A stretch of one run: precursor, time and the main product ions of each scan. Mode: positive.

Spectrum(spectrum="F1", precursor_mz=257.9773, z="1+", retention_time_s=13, ions=[(191.0407,999),(191.0771,599),(80.9480,297),(200.0412,243),(82.9451,181),(134.0191,59),(173.0302,53)])

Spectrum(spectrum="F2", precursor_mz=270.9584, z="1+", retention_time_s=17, ions=[(80.9480,999),(214.0067,751),(104.9925,544),(96.9219,254),(82.9451,234),(234.9816,219),(135.0032,186),(212.9999,167),(116.9925,118),(203.0532,94),(165.0135,76),(90.9767,66),(98.9190,47),(225.0348,40)])

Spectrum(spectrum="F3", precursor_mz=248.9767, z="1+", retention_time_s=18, ions=[(80.9480,999),(191.0407,232),(82.9451,207),(135.0032,100),(214.0066,91),(191.0771,86)])

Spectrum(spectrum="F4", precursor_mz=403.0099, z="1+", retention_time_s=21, ions=[(226.0451,999),(80.9481,505),(227.0488,274),(149.0188,270),(82.9450,245),(176.0663,232),(159.0280,154),(90.9767,86),(258.2944,80),(361.3100,73),(196.0113,72),(191.0412,71),(316.6906,71),(263.1692,70),(254.9658,69),(204.9294,69),(391.6689,68),(158.9913,67),(55.8987,66),(61.0399,65),(179.0638,65),(338.0011,64),(273.9613,64),(268.2539,61),(105.0259,59),(338.1213,59),(154.8207,58),(167.9558,54)])

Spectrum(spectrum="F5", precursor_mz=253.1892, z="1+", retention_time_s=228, ions=[(253.1889,999),(141.0915,141),(123.0807,140),(113.0598,105),(91.8897,99),(80.9479,96),(123.0422,95),(109.1015,81),(235.1708,76),(121.1017,65),(183.2276,62),(90.9769,60),(251.1410,59),(69.0702,58),(163.1516,57),(56.9610,44)])

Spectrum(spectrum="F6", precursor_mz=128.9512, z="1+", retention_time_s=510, ions=[(87.0042,999),(113.9639,655),(77.9990,111),(96.0094,97),(86.0066,63),(111.9686,50)])
